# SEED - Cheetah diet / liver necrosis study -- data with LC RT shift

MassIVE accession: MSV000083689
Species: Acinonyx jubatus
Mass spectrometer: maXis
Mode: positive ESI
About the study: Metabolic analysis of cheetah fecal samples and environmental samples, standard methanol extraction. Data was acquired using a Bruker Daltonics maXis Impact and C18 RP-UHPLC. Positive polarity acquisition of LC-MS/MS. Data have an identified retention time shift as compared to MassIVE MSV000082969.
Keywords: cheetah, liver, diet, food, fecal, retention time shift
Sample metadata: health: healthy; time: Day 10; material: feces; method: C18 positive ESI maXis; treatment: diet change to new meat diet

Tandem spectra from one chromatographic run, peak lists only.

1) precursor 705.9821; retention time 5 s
m/z 582.013 I 9
m/z 602.023 I 35
m/z 603.023 I 6
m/z 604.035 I 5
m/z 622.026 I 5
m/z 644.008 I 100
m/z 645.021 I 8
m/z 646.023 I 5
m/z 685.975 I 11
m/z 705.985 I 51

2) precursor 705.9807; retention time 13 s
m/z 72.082 I 33
m/z 89.108 I 63
m/z 214.918 I 39
m/z 250.939 I 12
m/z 344.877 I 31
m/z 362.885 I 17
m/z 380.897 I 14
m/z 458.858 I 10
m/z 474.835 I 22
m/z 476.870 I 12
m/z 492.842 I 16
m/z 582.017 I 15
m/z 602.022 I 86
m/z 603.018 I 12
m/z 622.800 I 10
m/z 685.971 I 16
m/z 689.991 I 16
m/z 705.980 I 100

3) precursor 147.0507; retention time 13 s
m/z 68.984 I 9
m/z 84.081 I 27
m/z 84.960 I 100
m/z 85.967 I 2
m/z 86.098 I 3
m/z 86.956 I 3
m/z 86.993 I 8
m/z 88.954 I 9
m/z 102.972 I 12

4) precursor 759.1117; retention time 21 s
m/z 121.066 I 40
m/z 122.070 I 2
m/z 138.091 I 11
m/z 139.096 I 2
m/z 622.028 I 100
m/z 623.033 I 15
m/z 644.017 I 3

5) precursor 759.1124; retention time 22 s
m/z 121.065 I 38
m/z 122.068 I 3
m/z 138.092 I 13
m/z 540.007 I 3
m/z 622.028 I 100
m/z 623.031 I 14
m/z 624.037 I 2

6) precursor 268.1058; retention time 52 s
m/z 136.061 I 40
m/z 137.045 I 100
m/z 138.047 I 16
m/z 147.048 I 6
m/z 165.055 I 5

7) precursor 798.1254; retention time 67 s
m/z 160.043 I 5
m/z 160.077 I 100
m/z 161.079 I 16
m/z 177.102 I 95
m/z 178.106 I 12
m/z 210.054 I 5
m/z 313.046 I 5
m/z 622.027 I 6

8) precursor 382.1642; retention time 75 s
m/z 84.961 I 6
m/z 138.024 I 5
m/z 156.033 I 14
m/z 174.044 I 8
m/z 184.028 I 90
m/z 185.033 I 6
m/z 192.053 I 2
m/z 202.039 I 100
m/z 203.042 I 10
m/z 220.050 I 39
m/z 221.055 I 3
m/z 283.099 I 19
m/z 301.110 I 6

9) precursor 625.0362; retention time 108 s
m/z 393.972 I 3
m/z 455.987 I 2
m/z 475.994 I 3
m/z 477.989 I 5
m/z 540.007 I 13
m/z 558.017 I 4
m/z 622.029 I 100
m/z 623.032 I 18

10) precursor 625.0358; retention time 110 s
m/z 393.971 I 2
m/z 413.978 I 2
m/z 455.988 I 2
m/z 475.994 I 3
m/z 477.989 I 4
m/z 540.008 I 11
m/z 558.018 I 4
m/z 622.029 I 100
m/z 623.031 I 17

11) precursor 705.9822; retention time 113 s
m/z 582.012 I 8
m/z 602.023 I 26
m/z 622.018 I 5
m/z 644.009 I 100
m/z 645.004 I 11
m/z 685.971 I 7
m/z 705.982 I 55

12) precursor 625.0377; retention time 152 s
m/z 393.970 I 2
m/z 455.987 I 2
m/z 475.995 I 3
m/z 477.989 I 5
m/z 540.006 I 12
m/z 558.016 I 4
m/z 622.029 I 100
m/z 623.032 I 18

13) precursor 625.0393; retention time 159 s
m/z 393.972 I 3
m/z 455.988 I 3
m/z 475.994 I 3
m/z 477.990 I 4
m/z 540.007 I 11
m/z 558.018 I 4
m/z 622.029 I 100
m/z 623.032 I 17

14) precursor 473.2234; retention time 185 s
m/z 116.071 I 16
m/z 122.060 I 2
m/z 161.070 I 2
m/z 166.050 I 3
m/z 167.083 I 2
m/z 195.076 I 60
m/z 196.079 I 6
m/z 213.088 I 4
m/z 223.072 I 100
m/z 224.075 I 14
m/z 232.145 I 4
m/z 294.145 I 14
m/z 295.150 I 3
m/z 322.139 I 6

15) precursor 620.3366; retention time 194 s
m/z 125.990 I 5
m/z 289.943 I 6
m/z 331.952 I 11
m/z 351.961 I 8
m/z 352.947 I 4
m/z 387.202 I 7
m/z 393.971 I 19
m/z 395.969 I 5
m/z 413.976 I 14
m/z 415.971 I 13
m/z 455.988 I 18
m/z 457.986 I 6
m/z 458.279 I 8
m/z 475.997 I 18
m/z 477.991 I 41
m/z 540.007 I 100
m/z 541.010 I 14
m/z 558.019 I 35

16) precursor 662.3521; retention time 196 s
m/z 155.079 I 6
m/z 173.090 I 6
m/z 187.107 I 9
m/z 205.097 I 6
m/z 231.112 I 18
m/z 302.148 I 8
m/z 345.194 I 43
m/z 346.198 I 8
m/z 373.187 I 59
m/z 374.187 I 13
m/z 402.216 I 66
m/z 403.220 I 16
m/z 430.210 I 65
m/z 431.207 I 16
m/z 472.254 I 7
m/z 529.276 I 100
m/z 530.282 I 43
m/z 531.278 I 6

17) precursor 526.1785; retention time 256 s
m/z 120.081 I 4
m/z 148.004 I 3
m/z 214.955 I 4
m/z 351.166 I 3
m/z 369.176 I 6
m/z 387.184 I 11
m/z 388.189 I 6
m/z 405.197 I 11
m/z 423.214 I 4
m/z 443.134 I 3
m/z 467.143 I 6
m/z 485.152 I 57
m/z 486.155 I 19
m/z 487.156 I 7
m/z 503.163 I 100
m/z 504.163 I 28
m/z 505.163 I 10
m/z 521.178 I 4

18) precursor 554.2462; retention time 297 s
m/z 126.022 I 1
m/z 148.004 I 3
m/z 214.129 I 1
m/z 265.158 I 1
m/z 413.266 I 2
m/z 484.255 I 1
m/z 500.220 I 3
m/z 502.250 I 1
m/z 518.218 I 4
m/z 519.230 I 1
m/z 536.237 I 14
m/z 537.238 I 5
m/z 538.240 I 1
m/z 538.284 I 1
m/z 551.353 I 2
m/z 552.363 I 1
m/z 554.246 I 100

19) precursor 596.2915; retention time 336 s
m/z 180.101 I 10
m/z 447.235 I 5
m/z 465.247 I 5
m/z 499.286 I 5
m/z 501.346 I 4
m/z 559.263 I 5
m/z 576.288 I 5
m/z 578.291 I 8
m/z 579.287 I 5
m/z 581.287 I 5
m/z 594.270 I 16
m/z 596.292 I 100

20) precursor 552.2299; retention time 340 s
m/z 147.114 I 7
m/z 349.057 I 6
m/z 395.226 I 82
m/z 396.229 I 21
m/z 413.238 I 88
m/z 414.241 I 24
m/z 431.247 I 35
m/z 432.249 I 10
m/z 493.194 I 97
m/z 494.196 I 20
m/z 495.193 I 8
m/z 511.202 I 100
m/z 512.203 I 24
m/z 513.196 I 8
m/z 529.212 I 61
m/z 530.219 I 14
m/z 547.225 I 14
m/z 548.220 I 8

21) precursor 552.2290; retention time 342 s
m/z 180.101 I 9
m/z 357.280 I 12
m/z 395.226 I 78
m/z 396.226 I 22
m/z 413.237 I 100
m/z 414.239 I 28
m/z 431.249 I 31
m/z 432.254 I 10
m/z 449.258 I 9
m/z 493.193 I 68
m/z 494.198 I 22
m/z 511.202 I 88
m/z 512.205 I 26
m/z 529.213 I 68
m/z 530.222 I 19
m/z 531.210 I 9
m/z 547.221 I 18
m/z 548.228 I 8

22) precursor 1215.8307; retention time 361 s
m/z 435.249 I 2
m/z 805.527 I 2
m/z 819.509 I 5
m/z 820.512 I 4
m/z 821.523 I 62
m/z 822.527 I 31
m/z 823.539 I 100
m/z 824.543 I 49
m/z 825.546 I 14
m/z 826.544 I 3
m/z 827.537 I 3

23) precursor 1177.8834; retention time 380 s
m/z 339.268 I 5
m/z 357.279 I 100
m/z 358.282 I 26
m/z 359.286 I 3
m/z 375.289 I 20
m/z 376.293 I 5
m/z 393.300 I 2
m/z 767.582 I 3
m/z 785.593 I 18
m/z 786.596 I 10
m/z 787.599 I 3

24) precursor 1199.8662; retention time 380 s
m/z 415.282 I 100
m/z 416.286 I 26
m/z 417.289 I 4
m/z 433.293 I 13
m/z 434.296 I 3
m/z 807.574 I 20
m/z 808.578 I 11
m/z 809.581 I 3

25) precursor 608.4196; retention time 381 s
m/z 161.132 I 3
m/z 195.138 I 4
m/z 215.179 I 6
m/z 221.154 I 3
m/z 247.170 I 4
m/z 275.200 I 4
m/z 339.270 I 3
m/z 357.279 I 100
m/z 358.283 I 28
m/z 359.285 I 3
m/z 403.268 I 3
m/z 413.237 I 9
m/z 431.247 I 39
m/z 432.251 I 8
m/z 449.258 I 42
m/z 450.263 I 13
m/z 467.268 I 15
m/z 468.272 I 5

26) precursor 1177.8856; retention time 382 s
m/z 339.269 I 11
m/z 340.272 I 3
m/z 357.280 I 100
m/z 358.283 I 44
m/z 359.286 I 6
m/z 375.290 I 29
m/z 376.293 I 8
m/z 393.300 I 3
m/z 767.582 I 5
m/z 768.586 I 2
m/z 785.593 I 23
m/z 786.596 I 12
m/z 787.600 I 3

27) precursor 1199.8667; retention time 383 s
m/z 413.267 I 6
m/z 415.283 I 100
m/z 416.286 I 26
m/z 417.289 I 4
m/z 433.293 I 13
m/z 434.297 I 3
m/z 807.575 I 18
m/z 808.578 I 10
m/z 809.581 I 3

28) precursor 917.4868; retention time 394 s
m/z 917.488 I 100

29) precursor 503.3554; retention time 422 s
m/z 322.203 I 2
m/z 501.357 I 33
m/z 503.355 I 100

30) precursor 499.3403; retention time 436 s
m/z 397.242 I 30
m/z 398.244 I 16
m/z 415.251 I 79
m/z 416.258 I 16
m/z 433.263 I 61
m/z 434.266 I 16
m/z 451.273 I 100
m/z 452.276 I 16
m/z 499.340 I 95

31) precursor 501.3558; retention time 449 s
m/z 499.340 I 9
m/z 501.356 I 100

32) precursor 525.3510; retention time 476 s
m/z 525.353 I 100

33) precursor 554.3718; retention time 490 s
m/z 554.371 I 100

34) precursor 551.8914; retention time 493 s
m/z 313.199 I 85
m/z 353.267 I 100
m/z 448.289 I 93

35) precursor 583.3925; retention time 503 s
m/z 184.891 I 2
m/z 558.017 I 2
m/z 583.393 I 100

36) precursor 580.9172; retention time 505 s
m/z 447.288 I 85
m/z 505.334 I 100

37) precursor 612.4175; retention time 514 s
m/z 117.094 I 4
m/z 389.260 I 3
m/z 612.412 I 100

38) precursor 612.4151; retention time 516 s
m/z 80.951 I 2
m/z 233.176 I 2
m/z 505.333 I 1
m/z 612.415 I 100

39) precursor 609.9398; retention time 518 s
m/z 389.247 I 100

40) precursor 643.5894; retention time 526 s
m/z 121.015 I 16
m/z 137.010 I 14
m/z 153.004 I 18
m/z 171.015 I 20
m/z 184.892 I 8
m/z 373.298 I 6
m/z 391.307 I 17
m/z 475.194 I 7
m/z 641.437 I 100
m/z 641.937 I 71
m/z 643.588 I 13

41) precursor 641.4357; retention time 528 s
m/z 137.008 I 4
m/z 153.002 I 5
m/z 171.017 I 4
m/z 331.209 I 3
m/z 373.297 I 4
m/z 389.251 I 2
m/z 391.305 I 5
m/z 392.305 I 3
m/z 641.437 I 100

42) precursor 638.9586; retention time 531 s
m/z 153.001 I 93
m/z 284.815 I 88
m/z 447.294 I 100

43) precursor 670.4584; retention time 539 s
m/z 162.907 I 4
m/z 334.794 I 3
m/z 352.801 I 6
m/z 370.807 I 4
m/z 391.307 I 5
m/z 419.342 I 4
m/z 670.455 I 100

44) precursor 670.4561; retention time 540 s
m/z 117.088 I 2
m/z 121.013 I 3
m/z 137.011 I 3
m/z 153.005 I 2
m/z 162.906 I 2
m/z 336.792 I 3
m/z 354.793 I 2
m/z 370.813 I 2
m/z 419.328 I 2
m/z 670.457 I 100

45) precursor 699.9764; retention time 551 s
m/z 121.011 I 7
m/z 175.134 I 4
m/z 391.308 I 8
m/z 699.977 I 100

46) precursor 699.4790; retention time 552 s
m/z 175.132 I 5
m/z 391.303 I 4
m/z 505.334 I 4
m/z 699.481 I 100

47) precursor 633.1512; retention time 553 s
m/z 223.067 I 3
m/z 224.064 I 2
m/z 225.049 I 3
m/z 268.999 I 2
m/z 284.814 I 2
m/z 285.012 I 4
m/z 287.010 I 3
m/z 299.061 I 5
m/z 300.068 I 5
m/z 301.064 I 3
m/z 355.067 I 7
m/z 356.073 I 8
m/z 357.068 I 13
m/z 358.073 I 3
m/z 371.100 I 3
m/z 373.100 I 3
m/z 431.084 I 2
m/z 633.148 I 100

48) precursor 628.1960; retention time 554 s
m/z 149.047 I 14
m/z 223.062 I 35
m/z 224.061 I 8
m/z 225.043 I 30
m/z 266.998 I 25
m/z 281.049 I 12
m/z 282.051 I 12
m/z 285.010 I 37
m/z 286.010 I 10
m/z 299.061 I 33
m/z 300.072 I 9
m/z 341.019 I 10
m/z 355.071 I 100
m/z 356.070 I 28
m/z 357.069 I 22
m/z 359.031 I 20
m/z 371.101 I 22
m/z 429.096 I 8

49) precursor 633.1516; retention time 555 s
m/z 225.042 I 10
m/z 227.042 I 5
m/z 268.998 I 3
m/z 284.809 I 4
m/z 287.006 I 6
m/z 301.067 I 5
m/z 355.078 I 7
m/z 357.067 I 7
m/z 358.070 I 5
m/z 633.152 I 100

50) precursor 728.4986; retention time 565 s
m/z 190.904 I 5
m/z 447.298 I 5
m/z 728.500 I 100

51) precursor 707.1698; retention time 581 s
m/z 73.050 I 2
m/z 224.065 I 2
m/z 225.044 I 3
m/z 268.998 I 2
m/z 283.049 I 3
m/z 285.012 I 2
m/z 287.007 I 2
m/z 299.057 I 2
m/z 343.020 I 2
m/z 355.070 I 3
m/z 356.071 I 4
m/z 357.069 I 5
m/z 358.068 I 2
m/z 359.027 I 2
m/z 361.026 I 2
m/z 373.099 I 2
m/z 429.087 I 2
m/z 707.170 I 100

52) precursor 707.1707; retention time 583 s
m/z 149.045 I 2
m/z 223.063 I 3
m/z 224.063 I 2
m/z 225.062 I 2
m/z 281.048 I 3
m/z 283.055 I 3
m/z 285.012 I 3
m/z 299.067 I 2
m/z 300.068 I 5
m/z 301.060 I 3
m/z 355.069 I 6
m/z 356.071 I 4
m/z 357.066 I 5
m/z 358.062 I 3
m/z 359.031 I 3
m/z 371.096 I 2
m/z 432.086 I 2
m/z 707.169 I 100

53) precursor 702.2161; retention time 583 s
m/z 149.047 I 9
m/z 223.066 I 37
m/z 225.042 I 10
m/z 266.999 I 20
m/z 281.051 I 18
m/z 285.010 I 30
m/z 299.064 I 63
m/z 300.066 I 23
m/z 341.016 I 19
m/z 342.018 I 11
m/z 355.070 I 100
m/z 356.072 I 36
m/z 357.068 I 15
m/z 359.031 I 43
m/z 360.029 I 21
m/z 371.103 I 20
m/z 429.089 I 35
m/z 430.095 I 10

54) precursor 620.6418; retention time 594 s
m/z 125.992 I 6
m/z 289.945 I 6
m/z 290.927 I 6
m/z 331.954 I 15
m/z 333.949 I 5
m/z 351.960 I 9
m/z 353.954 I 5
m/z 373.965 I 6
m/z 393.972 I 24
m/z 413.978 I 16
m/z 415.975 I 16
m/z 455.989 I 23
m/z 457.985 I 7
m/z 475.995 I 24
m/z 477.991 I 39
m/z 540.006 I 100
m/z 541.009 I 10
m/z 558.018 I 34

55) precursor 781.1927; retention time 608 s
m/z 223.065 I 6
m/z 225.061 I 4
m/z 266.999 I 5
m/z 281.049 I 6
m/z 283.049 I 4
m/z 285.013 I 5
m/z 299.063 I 4
m/z 355.073 I 11
m/z 356.073 I 10
m/z 357.070 I 14
m/z 358.067 I 4
m/z 359.032 I 5
m/z 360.029 I 5
m/z 361.026 I 4
m/z 371.096 I 6
m/z 373.097 I 4
m/z 431.088 I 4
m/z 781.189 I 100

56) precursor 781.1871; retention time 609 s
m/z 167.056 I 5
m/z 223.064 I 7
m/z 281.053 I 5
m/z 285.009 I 4
m/z 287.006 I 4
m/z 299.064 I 8
m/z 300.065 I 5
m/z 301.061 I 6
m/z 342.022 I 3
m/z 343.016 I 5
m/z 355.071 I 14
m/z 356.070 I 10
m/z 357.068 I 17
m/z 359.031 I 8
m/z 360.027 I 5
m/z 361.025 I 5
m/z 431.084 I 6
m/z 781.188 I 100

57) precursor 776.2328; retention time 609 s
m/z 149.045 I 11
m/z 223.064 I 32
m/z 225.044 I 12
m/z 266.999 I 12
m/z 281.049 I 22
m/z 285.012 I 20
m/z 297.082 I 11
m/z 299.062 I 37
m/z 300.065 I 10
m/z 341.017 I 22
m/z 355.071 I 100
m/z 356.072 I 31
m/z 357.066 I 24
m/z 359.029 I 34
m/z 360.029 I 8
m/z 371.102 I 33
m/z 372.104 I 10
m/z 429.090 I 28

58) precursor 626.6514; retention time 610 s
m/z 190.902 I 3
m/z 331.953 I 3
m/z 352.952 I 2
m/z 394.980 I 5
m/z 457.992 I 3
m/z 476.995 I 4
m/z 477.989 I 4
m/z 478.989 I 3
m/z 479.986 I 4
m/z 540.007 I 5
m/z 541.011 I 12
m/z 542.014 I 7
m/z 559.026 I 3
m/z 560.025 I 3
m/z 622.029 I 4
m/z 623.031 I 100
m/z 624.036 I 69
m/z 625.037 I 12

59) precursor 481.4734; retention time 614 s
m/z 198.186 I 22
m/z 215.210 I 7
m/z 225.235 I 8
m/z 226.215 I 100
m/z 227.222 I 21
m/z 243.241 I 13
m/z 254.250 I 6
m/z 281.298 I 12
m/z 282.279 I 75
m/z 283.286 I 17
m/z 284.292 I 5
m/z 299.305 I 7
m/z 310.312 I 23
m/z 311.311 I 5

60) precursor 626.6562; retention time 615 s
m/z 190.899 I 4
m/z 290.931 I 3
m/z 309.951 I 3
m/z 393.978 I 6
m/z 416.981 I 3
m/z 456.992 I 2
m/z 475.990 I 2
m/z 476.995 I 5
m/z 477.996 I 3
m/z 478.993 I 4
m/z 540.008 I 3
m/z 541.008 I 18
m/z 542.007 I 4
m/z 559.026 I 6
m/z 622.034 I 4
m/z 623.033 I 100
m/z 624.035 I 70
m/z 625.036 I 10
